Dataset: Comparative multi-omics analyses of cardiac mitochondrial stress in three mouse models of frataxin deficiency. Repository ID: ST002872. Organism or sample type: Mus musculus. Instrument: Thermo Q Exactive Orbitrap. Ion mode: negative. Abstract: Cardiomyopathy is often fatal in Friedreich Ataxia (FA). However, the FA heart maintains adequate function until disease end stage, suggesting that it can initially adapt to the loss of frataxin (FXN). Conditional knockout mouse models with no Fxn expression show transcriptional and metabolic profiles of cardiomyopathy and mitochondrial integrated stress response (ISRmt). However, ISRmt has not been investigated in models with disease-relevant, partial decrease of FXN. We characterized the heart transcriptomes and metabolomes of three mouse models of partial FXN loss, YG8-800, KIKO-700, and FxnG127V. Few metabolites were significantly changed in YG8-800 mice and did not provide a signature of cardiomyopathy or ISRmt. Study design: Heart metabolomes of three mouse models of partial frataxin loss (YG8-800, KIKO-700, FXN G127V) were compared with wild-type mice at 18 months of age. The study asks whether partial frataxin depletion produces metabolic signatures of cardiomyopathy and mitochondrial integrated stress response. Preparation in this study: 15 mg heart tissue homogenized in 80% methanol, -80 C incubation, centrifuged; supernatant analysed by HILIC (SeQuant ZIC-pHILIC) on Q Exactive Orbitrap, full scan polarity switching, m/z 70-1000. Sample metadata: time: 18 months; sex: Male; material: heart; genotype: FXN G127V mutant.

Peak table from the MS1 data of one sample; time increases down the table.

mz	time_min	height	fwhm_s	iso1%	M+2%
596.917	13.39	1.9e4	8	-	-
114.999	13.39	1.6e4	21	-	-
158.126	13.39	1.5e4	25	-	-
187.072	13.39	1.3e4	19	-	-
250.145	13.39	1.2e4	27	-	-
182.997	13.41	3.8e4	16	-	-
536.068	13.41	2.9e4	11	-	-
233.030	13.41	2.3e4	283	-	-
358.948	13.41	2.2e4	11	-	-
175.051	13.41	2.1e4	76	-	-
128.072	13.41	1.7e4	82	-	-
121.004	13.41	1.4e4	117	-	-
143.054	13.41	1.4e4	32	-	-
378.981	13.43	6.7e4	16	-	-
476.958	13.43	5.0e4	16	-	-
254.959	13.43	4.5e4	76	-	-
112.015	13.43	4.0e4	74	-	-
341.025	13.43	3.6e4	16	-	-
519.052	13.43	3.2e4	9	-	-
498.940	13.43	2.2e4	12	-	-
574.936	13.43	2.2e4	12	-	-
197.057	13.43	1.3e4	21	-	-
177.032	13.45	2.8e4	287	-	-
358.869	13.45	1.8e4	24	-	-
117.015	13.45	1.2e4	16	-	-
183.041	13.45	1.2e4	11	-	-
170.997	13.48	2.2e4	67	-	-
146.010	13.48	1.1e4	8	-	-
137.987	13.50	3.8e4	58	-	-
150.001	13.50	3.5e4	21	-	-
296.008	13.50	2.4e4	33	-	-
163.051	13.50	2.0e4	289	-	-
314.019	13.50	1.8e4	38	-	-
159.965	13.50	1.7e4	23	-	-
117.024	13.50	1.3e4	28	-	-
159.041	13.50	1.3e4	9	-	-
136.991	13.50	1.2e4	16	-	-
160.025	13.50	1.2e4	17	-	-
191.010	13.50	1.1e4	16	-	-
165.019	13.52	9.7e4	21	-	-
